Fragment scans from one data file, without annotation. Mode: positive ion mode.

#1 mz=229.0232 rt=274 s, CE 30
-----
229.0232; 100
184.1697; 90
-----

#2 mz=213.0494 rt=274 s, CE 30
-----
213.0495; 100
198.0787; 89
170.0838; 20
88.0756; 5
-----

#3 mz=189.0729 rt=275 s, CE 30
-----
189.0735; 100
189.1130; 38
189.0887; 21
-----

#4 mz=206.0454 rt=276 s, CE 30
-----
206.0454; 100
116.0527; 26
-----

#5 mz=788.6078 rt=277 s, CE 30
-----
184.0733; 100
788.6104; 87
86.0963; 19
124.9998; 12
185.0769; 9
186.0777; 3
229.1299; 3
-----

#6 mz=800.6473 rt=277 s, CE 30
-----
184.0734; 100
86.0964; 20
124.9999; 13
185.0771; 6
-----

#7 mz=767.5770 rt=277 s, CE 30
-----
767.5821; 100
184.0732; 97
86.0963; 19
229.1429; 15
229.1173; 14
125.0001; 11
185.0774; 10
-----

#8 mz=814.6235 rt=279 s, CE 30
-----
814.6270; 100
184.0733; 95
86.0963; 18
124.9999; 13
229.1298; 7
185.0769; 6
229.1252; 4
229.1365; 4
-----

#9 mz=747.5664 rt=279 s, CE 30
-----
184.0733; 100
86.0963; 16
185.0769; 13
124.9999; 11
606.5529; 4
83.0684; 4
-----

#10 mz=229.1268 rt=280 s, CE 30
-----
229.1300; 100
229.1241; 87
184.1697; 20
-----

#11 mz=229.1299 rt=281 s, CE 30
-----
229.1321; 100
184.1696; 13
-----

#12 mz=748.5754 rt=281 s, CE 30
-----
184.0733; 100
748.5809; 63
86.0963; 20
185.0769; 19
124.9998; 12
229.1303; 11
186.0777; 7
229.1248; 6
87.0996; 3
-----

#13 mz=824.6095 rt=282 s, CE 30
-----
184.0732; 100
124.9998; 13
229.1328; 12
-----

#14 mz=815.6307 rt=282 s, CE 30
-----
815.6329; 100
184.0733; 96
86.0964; 20
124.9999; 14
185.0770; 14
229.1252; 14
229.1350; 11
229.1190; 3
186.0779; 3
-----

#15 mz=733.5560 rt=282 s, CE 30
-----
184.0734; 100
733.5548; 82
86.0964; 17
185.0770; 14
124.9999; 12
229.1352; 8
-----

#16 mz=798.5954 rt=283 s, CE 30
-----
184.0733; 100
798.6019; 39
86.0963; 17
124.9998; 11
229.1298; 8
229.1335; 7
229.1362; 5
229.1231; 5
657.5791; 4
229.1274; 3
-----

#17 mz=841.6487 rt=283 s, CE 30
-----
841.6496; 100
184.0732; 89
229.1268; 16
229.1306; 13
185.0768; 12
124.9998; 12
229.1517; 4
229.1490; 4
700.5389; 3
229.1059; 3
186.0778; 3
-----

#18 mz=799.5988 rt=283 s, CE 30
-----
184.0733; 100
86.0963; 18
185.0770; 14
124.9999; 12
229.1400; 7
229.1180; 6
87.0997; 3
-----

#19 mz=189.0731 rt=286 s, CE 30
-----
189.0730; 100
58.0651; 36
-----

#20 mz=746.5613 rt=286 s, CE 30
-----
184.0733; 100
86.0963; 19
124.9998; 12
229.1299; 4
605.5494; 4
229.1336; 4
82.9570; 3
-----

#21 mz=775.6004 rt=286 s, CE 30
-----
184.0733; 100
775.5996; 70
86.0963; 21
185.0769; 15
229.1352; 12
124.9998; 12
229.1194; 5
-----

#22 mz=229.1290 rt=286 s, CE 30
-----
229.1300; 100
184.1694; 21
-----

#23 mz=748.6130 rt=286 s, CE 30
-----
184.0733; 100
748.6168; 63
185.0769; 19
86.0963; 17
229.1300; 13
124.9998; 12
229.1344; 10
186.0776; 9
229.1249; 8
87.0997; 3
-----

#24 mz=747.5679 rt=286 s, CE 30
-----
184.0732; 100
86.0963; 18
185.0768; 13
124.9998; 12
606.5531; 4
83.0685; 4
-----

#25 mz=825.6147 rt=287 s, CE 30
-----
184.0733; 100
124.9998; 15
185.0767; 13
229.1251; 12
-----

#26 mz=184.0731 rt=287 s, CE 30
-----
184.0734; 100
104.1069; 65
86.0963; 36
124.9999; 23
60.0808; 11
-----

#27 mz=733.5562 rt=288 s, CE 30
-----
184.0732; 100
733.5522; 89
86.0963; 19
185.0769; 15
124.9998; 13
229.1221; 5
229.1386; 4
-----

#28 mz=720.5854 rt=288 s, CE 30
-----
184.0733; 100
720.5903; 56
720.5806; 32
86.0963; 18
124.9999; 10
229.1299; 10
229.1261; 8
185.0770; 5
229.1228; 4
579.5241; 4
229.1197; 4
229.1409; 3
-----

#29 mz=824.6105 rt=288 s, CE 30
-----
184.0733; 100
124.9998; 13
229.1313; 10
229.1370; 7
185.0769; 4
-----

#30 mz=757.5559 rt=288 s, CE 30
-----
757.5558; 100
184.0733; 89
86.0963; 16
185.0769; 12
124.9998; 11
229.1333; 6
-----

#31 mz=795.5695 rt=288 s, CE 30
-----
184.0733; 100
86.0963; 22
124.9998; 15
185.0769; 13
654.5525; 7
229.1300; 4
-----

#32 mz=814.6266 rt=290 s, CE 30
-----
814.6267; 100
184.0733; 90
86.0963; 17
124.9998; 11
185.0769; 8
229.1299; 5
229.1265; 5
229.1352; 4
229.1374; 3
186.0777; 3
229.1220; 3
-----

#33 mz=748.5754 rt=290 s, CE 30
-----
184.0733; 100
748.5795; 62
185.0769; 18
86.0963; 18
124.9998; 13
229.1299; 9
229.1327; 9
186.0777; 7
-----

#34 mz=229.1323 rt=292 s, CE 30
-----
184.1699; 100
-----

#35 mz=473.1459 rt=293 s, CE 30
-----
473.1458; 100
229.1301; 55
409.1745; 31
-----

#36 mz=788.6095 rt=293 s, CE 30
-----
788.6109; 100
184.0732; 95
86.0963; 17
124.9998; 11
185.0769; 11
186.0776; 4
229.1298; 3
-----

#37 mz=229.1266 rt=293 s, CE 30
-----
229.1300; 100
184.1695; 13
-----

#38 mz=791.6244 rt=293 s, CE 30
-----
791.6259; 100
184.0733; 77
185.0769; 25
229.1231; 23
86.0963; 17
186.0778; 17
650.5221; 15
229.1394; 12
124.9999; 9
87.9595; 4
87.0997; 4
187.0809; 3
-----

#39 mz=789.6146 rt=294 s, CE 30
-----
789.6160; 100
184.0733; 93
86.0963; 17
185.0769; 15
124.9998; 13
229.1298; 3
-----

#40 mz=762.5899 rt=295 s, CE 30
-----
762.5900; 100
184.0733; 87
185.0769; 21
86.0963; 18
229.1338; 17
124.9998; 10
186.0775; 9
87.0997; 3
-----

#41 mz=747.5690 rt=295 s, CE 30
-----
184.0733; 100
86.0963; 17
185.0769; 13
124.9998; 12
229.1299; 4
-----

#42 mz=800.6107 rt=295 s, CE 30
-----
184.0733; 100
800.6139; 85
86.0963; 17
229.1303; 14
124.9998; 13
229.1356; 10
88.9583; 4
185.0767; 3
-----

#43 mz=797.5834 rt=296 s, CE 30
-----
184.0733; 100
86.0963; 19
124.9998; 14
185.0769; 13
656.5683; 7
229.1325; 4
229.1299; 4
229.1240; 3
-----

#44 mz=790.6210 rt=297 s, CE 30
-----
790.6223; 100
184.0733; 90
185.0769; 22
649.5183; 21
86.0963; 17
124.9998; 12
229.1339; 12
186.0778; 10
229.1396; 6
229.1189; 6
87.0997; 4
229.1229; 3
-----

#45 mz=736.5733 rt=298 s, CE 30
-----
736.5746; 100
184.0733; 94
185.0769; 25
86.0963; 19
186.0777; 11
124.9999; 11
229.1290; 8
87.0997; 4
229.1224; 3
-----

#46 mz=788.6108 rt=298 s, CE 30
-----
788.6114; 100
184.0732; 88
86.0963; 15
124.9998; 10
185.0769; 7
-----

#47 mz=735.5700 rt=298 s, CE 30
-----
735.5671; 100
184.0733; 98
86.0963; 18
185.0770; 18
124.9998; 12
229.1272; 7
229.1336; 7
186.0777; 7
87.0997; 4
-----

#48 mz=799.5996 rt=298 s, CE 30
-----
184.0733; 100
86.0963; 21
124.9998; 13
185.0768; 13
229.1248; 10
229.1471; 4
-----

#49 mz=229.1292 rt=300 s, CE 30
-----
229.1299; 100
184.1698; 12
-----

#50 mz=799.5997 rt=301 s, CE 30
-----
184.0733; 100
799.6024; 73
86.0963; 17
124.9998; 14
185.0769; 13
229.1297; 13
658.5833; 4
-----

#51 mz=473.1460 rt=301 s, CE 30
-----
473.1455; 100
229.1266; 51
229.1363; 35
409.1743; 33
229.1231; 21
229.1201; 16
229.1393; 12
229.1301; 9
-----

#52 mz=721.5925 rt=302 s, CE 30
-----
184.0733; 100
721.5972; 72
229.1258; 29
229.1358; 23
86.0963; 20
185.0769; 16
124.9998; 12
229.1195; 9
186.0780; 4
229.1417; 4
87.0996; 3
-----

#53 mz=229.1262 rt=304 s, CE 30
-----
184.1697; 100
-----

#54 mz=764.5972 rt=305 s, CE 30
-----
764.5986; 100
184.0733; 70
185.0769; 25
186.0777; 19
229.1241; 17
86.0963; 16
229.1377; 12
229.1213; 11
124.9998; 9
623.5022; 9
229.1404; 6
187.0811; 5
87.0997; 5
84.9564; 3
127.0042; 2
-----

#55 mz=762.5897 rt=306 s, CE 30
-----
762.5909; 100
184.0733; 80
185.0769; 16
86.0963; 16
124.9998; 10
186.0777; 7
229.1258; 3
87.0997; 3
-----

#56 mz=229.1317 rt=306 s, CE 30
-----
229.1299; 100
184.1695; 20
-----

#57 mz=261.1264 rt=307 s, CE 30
-----
261.1267; 100
229.1250; 29
229.1373; 24
229.1210; 17
165.1386; 12
229.1336; 10
229.1407; 8
138.1152; 4
-----

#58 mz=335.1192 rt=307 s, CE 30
-----
335.1190; 100
229.1269; 64
-----

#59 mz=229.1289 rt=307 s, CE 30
-----
229.1298; 100
184.1698; 14
-----

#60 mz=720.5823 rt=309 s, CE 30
-----
184.0733; 100
720.5906; 59
720.5839; 22
86.0963; 17
229.1300; 11
124.9998; 9
229.1328; 8
185.0769; 7
-----

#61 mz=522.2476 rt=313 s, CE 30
-----
136.0618; 100
229.1348; 44
105.0698; 28
229.1188; 11
522.2487; 9
-----

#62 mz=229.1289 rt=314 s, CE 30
-----
229.1260; 100
184.1700; 12
-----

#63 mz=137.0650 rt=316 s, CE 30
-----
137.0652; 100
120.0386; 1
110.0348; 1
119.0353; 1
94.0398; 1
-----

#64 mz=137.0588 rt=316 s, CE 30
-----
137.0590; 100
120.0386; 3
110.0348; 2
119.0353; 2
94.0398; 2
-----

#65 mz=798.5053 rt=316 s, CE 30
-----
136.0618; 100
798.5167; 25
229.1330; 11
229.1290; 9
184.0733; 9
229.1259; 5
86.0963; 3
-----

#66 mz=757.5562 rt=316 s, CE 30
-----
184.0733; 100
757.5560; 97
86.0963; 20
124.9998; 13
185.0769; 12
229.1299; 6
-----

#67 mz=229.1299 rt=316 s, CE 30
-----
229.1300; 100
184.1697; 12
-----

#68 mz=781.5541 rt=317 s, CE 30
-----
781.5543; 100
184.0733; 95
229.1298; 29
229.1333; 26
229.1255; 25
86.0963; 19
229.1373; 17
229.1212; 12
124.9998; 12
185.0769; 12
146.9818; 11
229.1154; 7
229.1413; 6
598.4868; 5
229.1091; 4
-----

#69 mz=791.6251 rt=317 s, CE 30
-----
791.6254; 100
184.0733; 68
185.0769; 21
86.0963; 16
186.0777; 15
229.1292; 14
229.1241; 12
124.9999; 9
650.5215; 8
87.9594; 4
229.1395; 4
87.0997; 4
229.1435; 4
127.0039; 2
187.0811; 2
-----

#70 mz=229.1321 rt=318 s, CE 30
-----
229.1308; 100
184.1695; 37
-----

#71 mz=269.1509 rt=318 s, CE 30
-----
269.1509; 100
229.1363; 19
251.2002; 17
122.0714; 13
81.0447; 11
239.1403; 9
-----

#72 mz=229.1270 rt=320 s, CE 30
-----
229.1301; 100
229.1277; 99
184.1696; 14
-----

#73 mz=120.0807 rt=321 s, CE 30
-----
120.0808; 100
103.0541; 19
-----

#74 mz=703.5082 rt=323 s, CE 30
-----
184.0733; 100
703.5075; 90
229.1299; 34
86.0963; 20
124.9998; 14
185.0767; 13
229.1343; 4
89.0594; 4
-----
